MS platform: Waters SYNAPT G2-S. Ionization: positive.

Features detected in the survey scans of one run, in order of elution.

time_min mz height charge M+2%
6.86 166.106 2.2e2 - -
6.86 555.178 2.1e2 - -
6.87 779.140 3.9e2 - -
6.87 295.124 2.3e2 - -
6.87 241.152 2.2e2 - -
6.89 418.236 2.1e2 - -
6.91 530.525 3.3e2 - -
6.91 402.407 3.0e2 - -
6.92 552.256 3.0e2 - -
6.92 474.463 2.0e2 - -
6.92 158.080 1.9e2 - -
6.94 801.240 2.5e2 - -
6.94 376.351 2.4e2 - -
6.94 815.312 2.2e2 - -
6.96 837.226 3.7e2 - -
6.98 171.111 3.8e2 - -
6.98 366.405 3.4e2 - -
6.98 230.137 3.2e2 - -
6.98 254.099 2.6e2 - -
6.98 488.501 2.3e2 - -
6.98 332.303 1.9e2 - -
6.99 534.247 2.8e2 - -
7.02 810.363 5.1e2 1 -
7.02 487.149 4.8e2 - -
7.02 502.490 2.9e2 - -
7.02 659.215 2.8e2 - -
7.02 368.419 2.1e2 - -
7.04 688.180 3.3e2 - -
7.04 309.163 2.2e2 - -
7.04 745.267 2.1e2 - -
7.04 623.297 1.9e2 - -
7.04 613.167 1.9e2 - -
7.06 212.235 5.7e2 - -
7.07 176.126 6.1e2 - -
7.07 169.058 2.8e2 - -
7.07 725.333 2.5e2 - -
7.07 801.230 2.3e2 - -
7.07 186.056 1.9e2 - -
7.09 195.120 1.9e2 - -
7.11 446.125 1.9e2 - -
7.12 266.996 1.9e2 - -
7.14 392.240 3.5e2 - -
7.14 376.351 2.8e2 - -
7.14 203.137 2.2e2 - -
7.14 199.178 2.0e2 - -
7.16 133.062 3.0e2 - -
7.16 612.182 2.4e2 - -
7.18 258.273 4.0e2 - -
7.18 552.260 2.1e2 - -
7.19 101.058 5.7e2 - -
7.19 536.158 4.0e2 - -
7.19 146.116 3.3e2 - -
7.19 780.143 3.1e2 1 -
7.19 472.445 2.3e2 - -
7.19 162.111 1.9e2 - -
7.21 530.521 3.2e2 - -
7.21 181.168 2.5e2 - -
7.21 838.229 2.3e2 - -
7.24 306.304 4.5e2 - -
7.24 802.237 2.0e2 - -
7.24 261.128 2.0e2 - -
7.26 688.188 6.1e2 - -
7.26 418.239 3.0e2 - -
7.29 170.090 4.7e2 - -
7.29 335.337 2.5e2 - -
7.29 180.101 2.0e2 - -
7.29 173.077 1.9e2 - -
7.31 258.107 5.4e2 - -
7.31 516.535 3.4e2 - -
7.31 259.114 2.7e2 - -
7.31 762.224 2.5e2 - -
7.31 570.588 2.1e2 - -
7.32 550.627 6.2e2 - -
7.32 638.288 4.4e2 - -
7.32 160.898 3.7e2 - -
7.32 366.405 2.6e2 - -
7.32 356.065 2.3e2 - -
7.32 125.069 2.0e2 - -
7.34 124.085 6.5e2 - -
7.34 365.100 5.4e2 - -
7.34 289.070 2.6e2 - -
7.34 209.152 2.4e2 - -
7.34 402.119 2.3e2 - -
7.34 781.134 2.3e2 1 -
7.36 217.150 5.9e2 - -
7.36 688.197 3.9e2 - -
7.36 801.239 3.2e2 - -
7.36 231.063 3.1e2 - -
7.36 779.147 3.0e2 - -
7.36 168.065 2.8e2 - -
7.36 474.460 2.0e2 - -
7.36 373.180 2.0e2 - -
7.38 189.121 3.7e2 - -
7.38 310.164 3.1e2 - -
7.38 522.592 3.0e2 - -
7.38 240.229 2.5e2 - -
7.38 705.118 2.3e2 - -
7.38 295.127 2.1e2 - -
7.39 281.146 6.3e2 - -
7.39 557.212 3.9e2 - -
7.39 376.096 2.5e2 - -
7.39 209.171 2.1e2 - -
7.41 402.404 4.4e2 - -
7.41 810.374 3.3e2 - -
7.41 129.100 3.1e2 - -
7.41 186.072 2.9e2 - -
7.41 139.122 2.8e2 - -
7.41 506.270 2.1e2 - -
7.41 552.254 1.9e2 - -
7.43 326.374 4.8e2 - -
7.43 156.064 3.9e2 - -
7.43 352.209 3.4e2 - -
7.43 574.186 2.5e2 - -
7.43 815.311 2.4e2 - -
7.44 573.193 3.1e2 - -
7.44 311.159 2.7e2 - -
7.44 299.143 1.9e2 - -
7.46 182.188 4.4e2 - -
7.46 199.180 2.3e2 - -
7.48 449.196 3.9e2 - -
7.48 837.230 3.1e2 - -
7.48 613.173 2.9e2 - -
7.50 172.095 6.6e2 - -
7.50 223.141 4.5e2 - -
7.50 186.056 1.9e2 - -
7.51 130.085 5.8e2 - -
7.51 126.090 3.8e2 - -
7.51 376.354 3.1e2 - -
7.51 363.369 2.8e2 - -
7.51 535.230 2.5e2 - -
7.51 488.501 2.1e2 - -
7.53 762.213 6.2e2 - -
7.53 258.275 3.6e2 - -
7.53 345.150 2.5e2 - -
7.53 832.296 2.4e2 - -
7.56 401.211 3.0e2 - -
7.56 140.000 2.8e2 - -
7.58 550.623 5.6e2 - -
7.58 439.167 4.1e2 - -
7.58 537.158 2.3e2 - -
7.58 570.590 2.0e2 - -
7.58 125.106 2.0e2 - -
7.59 530.528 2.5e2 - -
7.59 534.249 2.1e2 - -
7.59 346.344 2.0e2 - -
7.59 470.262 2.0e2 - -
7.61 810.366 5.1e2 - -
7.61 348.321 4.2e2 - -
7.61 800.240 3.4e2 - -
7.61 152.055 1.9e2 - -
7.63 126.054 4.7e2 - -
7.63 294.169 4.2e2 - -
7.63 763.205 3.3e2 - -
7.63 170.129 2.5e2 - -
7.63 780.145 2.3e2 - -
7.63 247.163 2.2e2 - -
7.63 346.306 2.2e2 - -
7.63 189.110 1.9e2 - -
7.64 254.100 4.8e2 - -
7.64 341.013 2.8e2 - -
7.64 746.263 2.5e2 - -
7.66 643.249 5.3e2 1 -
7.66 288.084 4.1e2 - -
7.66 226.178 4.0e2 - -
7.66 252.107 3.9e2 - -
7.66 268.101 3.8e2 - -
7.66 386.120 3.1e2 - -
7.66 304.058 2.9e2 - -
7.66 170.091 2.9e2 - -
7.66 344.108 2.4e2 - -
7.66 112.049 2.4e2 - -
7.66 255.131 2.1e2 - -
7.66 283.126 2.0e2 - -
7.68 831.292 6.6e2 1 -
7.68 557.212 6.2e2 1 -
7.68 638.292 5.3e2 - -
7.68 729.284 4.9e2 - -
7.68 186.071 4.9e2 - -
7.68 299.146 4.3e2 - -
7.68 815.317 4.3e2 1 -
7.68 430.154 4.2e2 - -
7.68 446.133 4.0e2 - -
7.68 213.071 3.9e2 - -
7.68 688.197 3.5e2 - -
7.68 289.067 3.4e2 - -
7.68 473.130 3.0e2 - -
7.68 429.082 2.9e2 - -
7.68 660.225 2.9e2 - -
7.68 133.063 2.7e2 - -
7.68 226.141 2.6e2 - -
7.68 331.057 2.6e2 - -
7.68 535.235 2.5e2 - -
7.68 309.164 2.5e2 - -
7.68 302.101 2.5e2 - -
7.68 593.287 2.4e2 - -
7.68 229.116 2.3e2 - -
7.68 360.085 2.3e2 - -
7.68 118.084 2.1e2 - -
7.68 459.188 2.0e2 - -
7.68 764.629 1.9e2 - -
7.70 285.331 5.3e2 - -
7.71 422.465 2.7e2 - -
7.71 516.533 2.7e2 - -
7.73 150.111 3.5e2 - -
7.73 236.146 2.7e2 - -
7.73 836.212 2.7e2 - -
7.75 688.188 4.8e2 - -
7.75 149.023 3.8e2 - -
7.75 392.241 3.8e2 - -
7.75 227.108 2.6e2 - -
7.75 176.873 2.1e2 - -
7.76 138.053 3.5e2 - -
7.76 283.123 2.7e2 - -
7.76 780.137 2.4e2 - -
7.76 802.232 2.0e2 - -
7.78 836.228 6.2e2 1 -
7.78 810.352 2.3e2 - -
7.78 540.439 2.0e2 - -
7.80 230.245 6.5e2 - -
7.80 281.087 6.4e2 - -
7.80 528.509 2.8e2 - -
7.80 133.062 2.8e2 - -
7.80 129.137 2.6e2 - -
7.80 156.099 2.5e2 - -
7.80 506.271 2.3e2 - -
7.80 831.285 2.1e2 - -
7.80 440.172 1.9e2 - -
7.83 472.446 2.9e2 - -
7.83 308.217 2.1e2 - -
7.84 247.209 2.3e2 - -
7.86 611.169 2.8e2 - -
7.86 195.118 1.9e2 - -
7.88 613.179 3.4e2 - -
7.88 762.219 3.3e2 - -
7.88 252.107 2.3e2 - -
7.90 170.079 2.0e2 - -
7.91 363.159 2.7e2 - -
7.91 132.100 1.9e2 - -
7.93 612.181 4.4e2 - -
7.93 536.159 3.6e2 1 -
7.93 551.624 2.6e2 - -
8.00 359.122 4.5e2 - -
8.00 688.198 3.5e2 - -
8.00 638.304 2.5e2 - -
8.02 248.111 3.2e2 - -
8.02 356.067 1.9e2 - -
8.03 535.227 2.4e2 - -
8.05 382.072 3.2e2 - -
8.05 446.124 2.7e2 - -
8.05 639.298 2.2e2 - -
8.05 689.191 2.0e2 - -
8.10 306.302 4.5e2 - -
8.10 289.067 2.9e2 - -
8.10 308.183 2.4e2 - -
8.10 308.213 2.0e2 - -
8.11 423.193 5.9e2 - -
8.11 724.338 3.6e2 - -
8.11 375.088 3.4e2 - -
8.11 801.242 2.8e2 - -
8.11 247.163 2.2e2 - -
8.11 146.164 1.9e2 - -
8.11 832.293 1.9e2 - -
8.13 281.087 5.4e2 - -
8.13 314.120 3.6e2 - -
8.13 182.189 3.4e2 - -
8.13 138.090 3.2e2 - -
8.13 310.164 3.0e2 - -
8.13 130.085 2.7e2 - -
8.13 181.168 2.7e2 - -
8.13 430.158 2.4e2 - -
8.13 658.499 1.9e2 - -
8.16 550.627 4.5e2 - -
8.16 762.221 3.8e2 - -
8.16 230.138 2.0e2 - -
8.18 446.130 4.6e2 - -
8.18 729.282 3.8e2 1 -
8.18 240.229 2.5e2 - -
8.18 267.132 2.0e2 - -
8.20 170.091 2.5e2 - -
8.22 168.046 5.1e2 - -
8.22 265.113 4.2e2 - -
8.22 745.263 3.7e2 - -
8.22 302.100 2.2e2 - -
8.23 810.374 2.6e2 - -
8.23 170.125 2.4e2 - -
8.25 231.062 3.3e2 - -
8.25 389.389 2.3e2 - -
8.25 118.086 2.2e2 - -
8.25 319.124 2.1e2 - -
8.25 160.900 2.0e2 - -
8.25 393.246 1.9e2 - -
8.27 213.085 2.3e2 - -
8.27 799.228 2.1e2 - -
8.28 612.181 4.2e2 - -
8.28 255.127 3.0e2 - -
8.28 552.257 2.9e2 - -
8.28 259.116 2.1e2 - -
8.28 180.100 1.9e2 - -
8.30 341.014 3.0e2 - -
8.32 439.168 4.9e2 - -
8.32 474.462 2.0e2 - -
8.36 316.086 3.1e2 - -
8.36 389.394 2.9e2 - -
8.36 460.470 2.9e2 - -
8.36 363.162 2.3e2 - -
8.36 346.304 2.0e2 - -
8.40 643.249 6.3e2 - -
8.40 815.322 4.5e2 - -
8.40 294.169 4.1e2 - -
8.40 831.282 2.6e2 - -
8.40 144.101 2.0e2 - -
8.40 155.068 1.9e2 - -
8.43 659.219 4.2e2 1 -
8.43 299.147 3.7e2 - -
8.43 430.155 3.6e2 - -
8.43 471.182 2.5e2 - -
8.43 422.466 2.0e2 - -
8.45 534.246 2.6e2 - -
8.45 555.176 2.3e2 - -
8.45 256.115 2.1e2 - -
8.45 506.276 2.1e2 - -
8.47 688.191 4.9e2 - -
8.47 537.157 2.4e2 - -
8.47 280.092 2.3e2 - -
8.47 356.065 2.0e2 - -
8.48 285.331 4.7e2 - -
8.48 252.105 2.5e2 - -
8.48 360.120 2.5e2 - -
8.48 139.122 1.9e2 - -
8.50 638.293 5.4e2 - -
8.50 706.320 2.6e2 - -
8.50 665.574 2.2e2 - -
8.50 366.406 2.1e2 - -
8.52 453.119 3.1e2 - -
8.52 286.307 2.3e2 - -
8.52 112.110 2.0e2 - -
8.52 331.059 1.9e2 - -
8.54 831.296 5.5e2 - -
8.54 213.072 3.2e2 - -
8.54 149.024 2.6e2 - -
8.54 259.128 2.5e2 - -
8.54 247.210 2.4e2 - -
8.54 324.179 2.3e2 - -
8.55 836.226 6.4e2 - -
8.55 240.228 2.7e2 - -
8.57 764.209 2.4e2 - -
8.57 781.139 2.0e2 - -
8.59 799.243 3.5e2 - -
8.59 725.331 3.0e2 - -
8.59 352.212 2.8e2 - -
8.59 288.084 2.7e2 - -
8.59 570.588 2.5e2 - -
8.59 203.147 2.3e2 - -
8.59 363.370 2.1e2 - -
8.59 639.300 1.9e2 - -
8.60 212.235 4.7e2 - -
8.60 746.261 3.1e2 - -
8.60 173.077 2.6e2 - -
8.60 345.150 2.4e2 - -
8.60 386.116 2.1e2 - -
8.60 221.080 1.9e2 - -
8.63 471.177 5.7e2 - -
8.63 281.086 5.2e2 - -
8.63 363.159 3.3e2 - -
8.63 308.211 3.0e2 - -
8.63 389.391 2.7e2 - -
8.63 500.477 2.4e2 - -
8.63 168.067 2.2e2 - -
8.63 780.137 1.9e2 - -
8.63 305.041 1.9e2 - -
8.65 209.170 2.9e2 - -
8.65 332.350 2.6e2 - -
8.65 530.520 2.4e2 - -
8.65 346.305 2.1e2 - -
8.65 570.451 2.0e2 - -
8.65 702.527 2.0e2 - -
8.67 557.213 5.3e2 1 -
8.67 729.283 5.1e2 - -
8.67 182.189 3.9e2 - -
8.67 801.232 2.2e2 - -
8.68 171.147 4.4e2 - -
8.68 376.096 3.5e2 - -
8.68 551.625 3.1e2 - -
8.68 300.110 3.1e2 - -
8.68 328.353 2.4e2 - -
8.68 792.359 2.2e2 - -
8.68 129.101 2.1e2 - -
8.68 199.178 2.0e2 - -
8.68 574.189 2.0e2 - -
8.70 275.103 6.3e2 - -
8.70 269.300 4.4e2 - -
8.70 306.302 4.4e2 - -
8.70 613.169 3.0e2 - -
8.70 831.284 2.4e2 - -
8.70 132.100 2.1e2 - -
8.72 643.249 5.1e2 - -
8.72 294.171 3.6e2 - -
8.72 182.080 3.1e2 - -
8.72 470.264 2.8e2 - -
8.72 730.289 2.3e2 - -
